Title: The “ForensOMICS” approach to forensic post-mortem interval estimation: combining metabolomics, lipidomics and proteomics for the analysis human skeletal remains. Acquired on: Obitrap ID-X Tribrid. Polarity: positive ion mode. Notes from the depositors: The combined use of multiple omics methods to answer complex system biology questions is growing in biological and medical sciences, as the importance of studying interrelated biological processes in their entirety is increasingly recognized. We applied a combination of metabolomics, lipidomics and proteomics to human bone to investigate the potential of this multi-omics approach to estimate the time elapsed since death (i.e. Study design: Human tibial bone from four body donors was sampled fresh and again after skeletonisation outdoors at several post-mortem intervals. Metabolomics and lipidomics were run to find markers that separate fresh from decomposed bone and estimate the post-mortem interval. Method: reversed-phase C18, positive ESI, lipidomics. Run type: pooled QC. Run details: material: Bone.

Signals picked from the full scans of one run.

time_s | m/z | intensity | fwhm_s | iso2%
201 | 379.3107 | 5.9e5 | 4 | -
201 | 679.4738 | 5.8e5 | 3 | -
201 | 878.6377 | 5.8e5 | 5 | -
201 | 833.5724 | 5.7e5 | 8 | -
201 | 463.3779 | 5.6e5 | 10 | -
201 | 574.3833 | 5.6e5 | 4 | -
201 | 385.2927 | 5.4e5 | 4 | -
201 | 495.4671 | 5.0e5 | 4 | -
201 | 901.6247 | 4.8e5 | 5 | -
201 | 849.6022 | 4.6e5 | 7 | -
201 | 504.3737 | 4.5e5 | 6 | -
201 | 788.6090 | 4.4e5 | 9 | -
201 | 627.5009 | 4.1e5 | 9 | -
201 | 659.4482 | 4.1e5 | 8 | -
201 | 1009.7367 | 4.0e5 | 4 | -
201 | 920.6860 | 4.0e5 | 5 | -
201 | 652.5106 | 3.7e5 | 10 | -
201 | 754.5449 | 3.7e5 | 4 | -
201 | 682.9985 | 3.5e5 | 8 | -
202 | 660.5400 | 1.2e6 | 8 | -
202 | 690.4972 | 1.0e6 | 8 | -
202 | 719.4691 | 8.4e5 | 8 | -
202 | 672.4899 | 6.8e5 | 4 | -
202 | 452.3943 | 6.7e5 | 3 | -
202 | 432.2801 | 5.0e5 | 4 | -
202 | 364.3419 | 4.2e5 | 4 | -
202 | 746.5610 | 2.0e6 | 4 | -
202 | 487.3603 | 1.9e6 | 4 | -
202 | 443.3340 | 1.9e6 | 3 | -
202 | 632.4850 | 1.9e6 | 4 | -
202 | 507.3650 | 1.8e6 | 4 | -
202 | 531.3857 | 1.5e6 | 3 | -
202 | 638.4657 | 1.4e6 | 8 | -
202 | 997.6974 | 1.2e6 | 3 | -
202 | 429.3183 | 1.1e6 | 4 | -
202 | 473.3445 | 1.1e6 | 8 | -
202 | 496.4204 | 1.1e6 | 4 | -
202 | 836.0856 | 1.1e6 | 3 | -
202 | 568.4772 | 1.0e6 | 4 | -
202 | 502.4099 | 1.0e6 | 8 | -
202 | 659.5130 | 9.7e5 | 5 | -
202 | 368.3160 | 9.5e5 | 3 | -
202 | 714.5135 | 9.4e5 | 6 | -
202 | 703.5396 | 8.8e5 | 4 | -
202 | 517.3704 | 8.6e5 | 5 | -
202 | 575.4117 | 8.4e5 | 4 | -
202 | 776.5721 | 8.3e5 | 3 | -
202 | 579.9273 | 7.8e5 | 9 | -
202 | 559.5187 | 7.6e5 | 4 | -
202 | 677.5202 | 6.5e5 | 3 | -
202 | 422.3839 | 6.5e5 | 4 | -
202 | 821.5698 | 6.5e5 | 9 | -
202 | 705.4898 | 6.5e5 | 7 | -
202 | 570.4194 | 6.5e5 | 4 | -
202 | 645.4969 | 6.4e5 | 5 | -
202 | 466.4096 | 6.2e5 | 4 | -
202 | 814.5738 | 5.9e5 | 3 | -
202 | 714.5500 | 5.8e5 | 6 | -
202 | 716.5243 | 5.8e5 | 5 | -
202 | 628.4998 | 5.7e5 | 7 | -
202 | 562.5182 | 5.5e5 | 4 | -
202 | 636.5187 | 5.4e5 | 10 | -
202 | 684.5390 | 5.4e5 | 5 | -
202 | 586.5017 | 5.4e5 | 5 | -
202 | 642.5652 | 5.4e5 | 9 | -
202 | 876.6587 | 5.4e5 | 4 | -
202 | 563.0677 | 5.4e5 | 3 | -
202 | 865.5953 | 5.3e5 | 9 | -
202 | 660.9848 | 5.3e5 | 2 | -
202 | 585.4384 | 5.3e5 | 3 | -
202 | 510.4359 | 5.1e5 | 3 | -
202 | 619.4890 | 5.1e5 | 9 | -
202 | 675.5153 | 4.8e5 | 5 | -
202 | 705.0109 | 4.6e5 | 4 | -
202 | 604.5259 | 4.5e5 | 4 | -
202 | 480.4255 | 4.4e5 | 15 | -
202 | 620.4375 | 4.0e5 | 5 | -
202 | 1013.6798 | 3.9e5 | 4 | -
202 | 675.4433 | 3.8e5 | 3 | -
202 | 658.4745 | 3.8e5 | 4 | -
202 | 888.1082 | 3.6e5 | 10 | -
202 | 864.6200 | 3.6e5 | 4 | -
202 | 421.3522 | 3.5e5 | 4 | -
202 | 728.5872 | 3.5e5 | 5 | -
203 | 694.5485 | 5.5e5 | 3 | -
203 | 578.0777 | 4.8e5 | 5 | -
205 | 688.5699 | 1.2e6 | 7 | -
205 | 722.5781 | 7.2e5 | 7 | -
205 | 467.3732 | 5.9e5 | 7 | -
205 | 654.5289 | 5.5e5 | 8 | -
205 | 742.5453 | 4.5e5 | 8 | -
205 | 533.7170 | 4.4e5 | 7 | -
205 | 506.8936 | 3.6e5 | 6 | -
205 | 530.4406 | 1.9e6 | 7 | 12
205 | 579.4253 | 1.5e6 | 12 | -
205 | 667.9796 | 1.4e6 | 8 | -
205 | 755.5302 | 1.4e6 | 10 | -
205 | 557.4122 | 1.0e6 | 23 | -
205 | 655.5612 | 8.9e5 | 9 | -
205 | 408.3682 | 7.2e5 | 5 | -
205 | 529.4285 | 6.9e5 | 6 | -
205 | 696.5756 | 5.9e5 | 6 | -
205 | 550.4538 | 5.2e5 | 6 | -
205 | 513.8882 | 4.9e5 | 5 | -
205 | 791.5923 | 4.3e5 | 5 | -
205 | 509.4823 | 4.2e5 | 7 | -
205 | 654.4926 | 4.0e5 | 4 | -
205 | 687.5220 | 3.8e5 | 11 | -
205 | 711.5822 | 3.6e5 | 4 | -
205 | 638.9724 | 3.5e5 | 5 | -
206 | 953.6721 | 8.0e5 | 4 | -
206 | 531.3860 | 7.0e5 | 4 | -
206 | 575.4123 | 5.4e5 | 5 | -
206 | 999.7078 | 4.6e5 | 12 | -
206 | 707.4898 | 3.8e5 | 4 | -
206 | 619.4383 | 3.8e5 | 6 | -
207 | 592.4925 | 2.0e6 | 10 | -
207 | 610.5029 | 1.8e6 | 12 | -
207 | 533.3808 | 1.7e6 | 6 | -
207 | 644.4936 | 1.4e6 | 5 | -
207 | 528.4255 | 1.4e6 | 7 | -
207 | 549.4509 | 1.1e6 | 9 | -
207 | 686.5187 | 1.1e6 | 10 | -
207 | 639.5376 | 1.0e6 | 11 | -
207 | 834.6125 | 8.8e5 | 10 | -
207 | 496.4205 | 8.4e5 | 5 | -
207 | 524.4516 | 8.4e5 | 4 | -
207 | 778.0447 | 8.0e5 | 13 | -
207 | 394.3315 | 7.9e5 | 5 | -
207 | 395.3996 | 7.8e5 | 4 | -
207 | 858.0988 | 7.7e5 | 5 | -
207 | 496.3841 | 6.9e5 | 5 | -
207 | 792.5620 | 6.9e5 | 3 | -
207 | 350.3416 | 6.7e5 | 4 | -
207 | 710.5784 | 6.4e5 | 3 | -
207 | 513.4182 | 6.1e5 | 5 | -
207 | 628.4620 | 6.0e5 | 4 | -
207 | 1008.7361 | 6.0e5 | 3 | -
207 | 557.9140 | 5.9e5 | 10 | -
207 | 439.3821 | 5.7e5 | 8 | -
207 | 879.6099 | 5.6e5 | 5 | -
207 | 351.3450 | 5.3e5 | 4 | -
207 | 493.3886 | 5.0e5 | 8 | -
207 | 535.9012 | 5.0e5 | 12 | -
207 | 628.4987 | 4.8e5 | 3 | -
207 | 474.8631 | 4.8e5 | 2 | -
207 | 1052.7630 | 4.3e5 | 5 | -
207 | 844.0839 | 4.2e5 | 2 | -
207 | 838.6379 | 4.1e5 | 10 | -
207 | 592.4187 | 4.1e5 | 12 | -
207 | 519.3766 | 3.9e5 | 4 | -
207 | 1096.7914 | 3.8e5 | 6 | -
207 | 563.4024 | 3.8e5 | 19 | -
207 | 607.0939 | 3.8e5 | 5 | -
207 | 665.5211 | 3.6e5 | 5 | -
207 | 672.5260 | 3.6e5 | 7 | -
208 | 813.5720 | 1.3e6 | 5 | -
208 | 799.5567 | 7.5e5 | 6 | -
208 | 469.3924 | 5.4e5 | 5 | -
208 | 680.4775 | 5.2e5 | 3 | -
208 | 734.5204 | 5.0e5 | 7 | -
208 | 526.3943 | 4.7e5 | 10 | -
208 | 664.4575 | 4.5e5 | 3 | -
208 | 756.5298 | 4.5e5 | 5 | -
208 | 689.5240 | 4.2e5 | 5 | -
209 | 622.4395 | 3.6e5 | 9 | -
210 | 712.5714 | 5.3e5 | 12 | -
210 | 712.5350 | 4.4e5 | 8 | -
210 | 539.0488 | 3.8e5 | 8 | -
210 | 461.3632 | 7.1e5 | 7 | -
212 | 522.2035 | 8.2e5 | 6 | 19
212 | 830.6328 | 7.4e5 | 9 | 64
212 | 736.5937 | 5.7e5 | 6 | -
212 | 550.2347 | 5.1e5 | 5 | 26
212 | 691.5362 | 3.5e5 | 5 | -
212 | 445.1198 | 1.7e6 | 5 | 18
213 | 663.4528 | 7.2e5 | 2 | -
213 | 601.4703 | 6.7e5 | 5 | -
213 | 680.4776 | 6.3e5 | 2 | -
213 | 548.3927 | 5.6e5 | 10 | -
213 | 577.7431 | 5.2e5 | 10 | -
213 | 557.4431 | 5.1e5 | 4 | -
213 | 480.4255 | 3.9e5 | 8 | -
215 | 575.4661 | 8.0e5 | 9 | -
217 | 856.6481 | 1.0e6 | 8 | -
217 | 378.3579 | 7.6e5 | 3 | -
217 | 513.3864 | 5.9e5 | 18 | -
217 | 466.4098 | 5.2e5 | 8 | -
217 | 884.6775 | 4.1e5 | 5 | -
217 | 443.3347 | 3.9e5 | 3 | -
217 | 700.5343 | 1.6e6 | 7 | -
217 | 672.5022 | 9.7e5 | 7 | -
217 | 799.5568 | 6.5e5 | 4 | -
217 | 814.5744 | 5.5e5 | 4 | -
217 | 677.4585 | 5.2e5 | 4 | -
217 | 510.4358 | 4.3e5 | 3 | -
217 | 584.4724 | 4.3e5 | 9 | -
217 | 1124.8217 | 3.5e5 | 3 | -
218 | 669.5482 | 3.8e5 | 11 | -
221 | 668.5447 | 1.1e6 | 9 | -
221 | 726.5506 | 8.1e5 | 9 | 19
221 | 420.4047 | 6.1e5 | 5 | -
221 | 652.4773 | 6.0e5 | 4 | -
221 | 436.3993 | 4.0e5 | 13 | -
222 | 680.5089 | 4.1e5 | 5 | -
222 | 592.7528 | 3.9e5 | 5 | -
224 | 962.6691 | 1.2e6 | 5 | -
224 | 436.3418 | 9.6e5 | 5 | -
224 | 694.5604 | 4.7e5 | 10 | -
224 | 391.2847 | 1.3e6 | 4 | -
224 | 698.5194 | 1.1e6 | 4 | -
224 | 375.3471 | 7.9e5 | 6 | -
224 | 639.5378 | 7.3e5 | 3 | -
224 | 646.4701 | 6.8e5 | 14 | -
224 | 666.5288 | 6.7e5 | 14 | -
224 | 636.5192 | 4.3e5 | 3 | -
224 | 857.6524 | 4.1e5 | 4 | -
224 | 564.4622 | 3.9e5 | 4 | -
225 | 413.2665 | 8.3e5 | 4 | -
225 | 777.5711 | 8.3e5 | 3 | -
225 | 939.5943 | 7.8e5 | 4 | -
225 | 473.3448 | 6.2e5 | 3 | -
225 | 575.4123 | 5.6e5 | 6 | -
225 | 774.5622 | 5.0e5 | 8 | -
225 | 640.5135 | 4.8e5 | 5 | -
225 | 517.3707 | 4.8e5 | 4 | -
225 | 707.4927 | 3.5e5 | 4 | -
226 | 487.3606 | 1.0e6 | 5 | -
226 | 531.3864 | 8.0e5 | 4 | -
226 | 619.4386 | 4.6e5 | 5 | -
226 | 360.3241 | 1.5e6 | 2 | -
226 | 443.2681 | 1.4e6 | 4 | -
226 | 443.3344 | 1.3e6 | 6 | -
226 | 703.4743 | 1.2e6 | 5 | -
226 | 381.2981 | 6.6e5 | 4 | -
226 | 643.4537 | 6.1e5 | 5 | -
226 | 677.4577 | 5.2e5 | 4 | -
226 | 705.5266 | 4.9e5 | 4 | -
226 | 708.4615 | 4.7e5 | 3 | -
226 | 672.4326 | 4.4e5 | 2 | -
226 | 784.5552 | 4.2e5 | 7 | -
226 | 397.3291 | 4.1e5 | 8 | -
226 | 774.5017 | 4.0e5 | 5 | -
226 | 831.5951 | 4.0e5 | 8 | -
226 | 608.4879 | 3.8e5 | 14 | -
226 | 647.4481 | 3.8e5 | 5 | -
226 | 752.4878 | 3.6e5 | 2 | -
227 | 584.4876 | 1.7e6 | 13 | -
227 | 972.7688 | 3.9e5 | 9 | -
230 | 371.3158 | 1.9e6 | 5 | -
230 | 671.4849 | 1.9e6 | 12 | -
230 | 440.3264 | 1.8e6 | 4 | 26
230 | 728.5875 | 1.7e6 | 7 | 11
230 | 393.2978 | 1.4e6 | 3 | -
230 | 977.7247 | 1.0e6 | 10 | 24
230 | 418.3447 | 8.5e5 | 5 | 35
230 | 585.4910 | 7.1e5 | 8 | -
230 | 416.3734 | 7.1e5 | 3 | -
230 | 733.5474 | 4.1e5 | 8 | -
230 | 641.4729 | 3.8e5 | 13 | -
230 | 691.4737 | 3.6e5 | 11 | -
230 | 621.5034 | 3.6e5 | 7 | -
230 | 445.3291 | 3.5e5 | 5 | -
230 | 469.1405 | 3.7e5 | 6 | -
231 | 603.4601 | 7.9e5 | 12 | -
231 | 631.4540 | 6.2e5 | 10 | -
231 | 367.2158 | 6.2e5 | 6 | -
231 | 552.3946 | 4.3e5 | 8 | -
231 | 362.2366 | 3.5e5 | 3 | -
232 | 628.5136 | 6.1e5 | 13 | -
233 | 592.4596 | 1.3e6 | 8 | -
233 | 614.4453 | 8.4e5 | 9 | -
233 | 367.3362 | 7.4e5 | 8 | -
233 | 451.1679 | 6.7e5 | 7 | -
233 | 557.4548 | 6.5e5 | 12 | -
233 | 814.6380 | 6.3e5 | 14 | -
233 | 998.7831 | 4.6e5 | 11 | -
233 | 830.6316 | 3.9e5 | 16 | -
233 | 546.4363 | 3.7e5 | 6 | -
233 | 727.5186 | 3.5e5 | 9 | -
234 | 563.4275 | 2.0e6 | 12 | -
234 | 1003.7392 | 1.6e6 | 9 | 22
234 | 551.3912 | 1.5e6 | 6 | -
234 | 597.4479 | 1.5e6 | 8 | -
234 | 423.3234 | 1.4e6 | 2 | -
234 | 820.5969 | 1.1e6 | 5 | -
234 | 401.3414 | 1.0e6 | 4 | -
234 | 613.4426 | 1.0e6 | 13 | -
234 | 687.5030 | 9.8e5 | 6 | -
234 | 777.5428 | 9.0e5 | 13 | -
234 | 432.2583 | 8.8e5 | 3 | -
234 | 396.2322 | 8.1e5 | 3 | -
234 | 620.4926 | 7.7e5 | 6 | -
234 | 669.4692 | 7.6e5 | 8 | -
234 | 691.5100 | 7.4e5 | 5 | -
234 | 450.4151 | 7.3e5 | 7 | -
234 | 422.3841 | 6.4e5 | 2 | -
234 | 433.3885 | 6.3e5 | 7 | -
234 | 948.7160 | 5.4e5 | 14 | -
234 | 822.0700 | 5.2e5 | 10 | -
234 | 441.2972 | 5.1e5 | 6 | -
234 | 463.3780 | 4.6e5 | 6 | -
234 | 680.4781 | 4.4e5 | 5 | -
234 | 682.5482 | 4.3e5 | 5 | -
234 | 545.4172 | 4.2e5 | 10 | -
234 | 831.5565 | 3.9e5 | 8 | -
234 | 510.3693 | 3.8e5 | 5 | -
234 | 731.5423 | 3.7e5 | 5 | -
234 | 760.5399 | 3.5e5 | 9 | -
234 | 835.5857 | 1.5e6 | 10 | -
234 | 861.6032 | 8.6e5 | 13 | -
234 | 772.5469 | 6.4e5 | 8 | -
234 | 590.4760 | 6.0e5 | 7 | -
234 | 665.5201 | 5.5e5 | 6 | -
234 | 672.5209 | 5.2e5 | 7 | -
234 | 629.4190 | 5.1e5 | 4 | -
234 | 1017.7176 | 4.3e5 | 11 | -
234 | 649.5003 | 4.0e5 | 9 | -
234 | 485.3597 | 4.0e5 | 4 | -
235 | 847.5867 | 3.6e5 | 5 | -
235 | 591.4541 | 1.6e6 | 11 | -
235 | 631.4288 | 1.0e6 | 8 | -
235 | 841.5772 | 7.6e5 | 5 | -
235 | 1001.7238 | 7.4e5 | 7 | -
235 | 657.4688 | 6.6e5 | 8 | -
235 | 675.5145 | 6.5e5 | 5 | -
235 | 642.5289 | 5.7e5 | 6 | -
235 | 1080.7955 | 5.6e5 | 7 | -
235 | 595.4322 | 5.4e5 | 5 | -
235 | 973.6919 | 5.4e5 | 4 | -
235 | 901.6256 | 4.8e5 | 10 | -
235 | 803.5631 | 4.7e5 | 3 | -
235 | 865.5941 | 4.3e5 | 8 | -
235 | 1140.8160 | 4.1e5 | 9 | -
235 | 790.5499 | 3.8e5 | 10 | -
235 | 997.6930 | 3.8e5 | 10 | -
235 | 1019.7319 | 3.8e5 | 5 | -
235 | 519.4014 | 3.7e5 | 11 | -
235 | 1125.8248 | 3.6e5 | 12 | -
235 | 637.5158 | 3.5e5 | 7 | -
236 | 684.5608 | 2.0e6 | 6 | -
236 | 845.6089 | 1.8e6 | 4 | 14
236 | 661.4639 | 1.7e6 | 6 | 23
236 | 637.4402 | 1.6e6 | 5 | -
236 | 673.4986 | 1.5e6 | 7 | -
236 | 430.2613 | 1.4e6 | 4 | -
236 | 427.2817 | 1.2e6 | 5 | -
236 | 647.4847 | 1.2e6 | 5 | -
236 | 815.5623 | 1.2e6 | 6 | -
236 | 399.3081 | 1.0e6 | 5 | -
236 | 611.4252 | 9.6e5 | 6 | -
236 | 455.3707 | 9.4e5 | 5 | -
236 | 843.5899 | 9.0e5 | 12 | -
236 | 817.5776 | 8.8e5 | 9 | -
236 | 732.5457 | 8.5e5 | 13 | -
236 | 859.5882 | 8.2e5 | 9 | -
236 | 833.5723 | 7.8e5 | 10 | -
236 | 687.4790 | 7.8e5 | 6 | -
236 | 531.3861 | 7.1e5 | 9 | -
236 | 975.7094 | 5.6e5 | 10 | -
236 | 1027.6432 | 5.6e5 | 2 | -
236 | 879.6086 | 5.4e5 | 5 | -
236 | 686.4477 | 5.3e5 | 3 | -
236 | 794.5309 | 5.2e5 | 4 | -
236 | 605.4177 | 5.1e5 | 7 | -
236 | 658.4730 | 4.7e5 | 12 | -
236 | 999.7066 | 4.5e5 | 8 | -
236 | 789.5461 | 4.5e5 | 5 | -
236 | 408.2795 | 4.5e5 | 6 | -
236 | 385.2927 | 4.2e5 | 7 | -
236 | 989.6830 | 3.9e5 | 12 | -
236 | 729.4906 | 3.8e5 | 10 | -
236 | 355.2819 | 3.6e5 | 10 | -
237 | 443.3343 | 1.6e6 | 5 | -
237 | 575.4119 | 7.4e5 | 8 | -
237 | 429.3184 | 7.3e5 | 5 | -
237 | 689.5204 | 5.0e5 | 7 | -
237 | 532.3861 | 4.5e5 | 6 | -
237 | 561.3957 | 4.1e5 | 10 | -
238 | 607.0940 | 4.1e5 | 6 | -
238 | 828.6166 | 4.0e5 | 20 | -
238 | 611.5063 | 1.6e6 | 12 | -
238 | 656.5085 | 1.4e6 | 8 | -
238 | 487.3604 | 9.9e5 | 10 | -
238 | 668.5450 | 9.3e5 | 5 | -
238 | 810.6068 | 6.6e5 | 8 | -
238 | 854.6324 | 6.6e5 | 10 | -
238 | 1168.8467 | 6.4e5 | 6 | -
238 | 586.4462 | 6.1e5 | 5 | -
238 | 1036.7683 | 5.8e5 | 13 | -
238 | 1039.6240 | 5.6e5 | 5 | -
238 | 812.6223 | 5.3e5 | 21 | -
238 | 645.4959 | 5.3e5 | 12 | -
238 | 1124.8203 | 5.2e5 | 10 | -
238 | 880.1118 | 5.0e5 | 10 | -
238 | 457.3135 | 4.9e5 | 10 | -
238 | 964.7094 | 4.7e5 | 11 | -
238 | 517.3704 | 4.7e5 | 10 | -
238 | 663.4617 | 4.5e5 | 7 | -
238 | 996.7665 | 4.3e5 | 13 | -
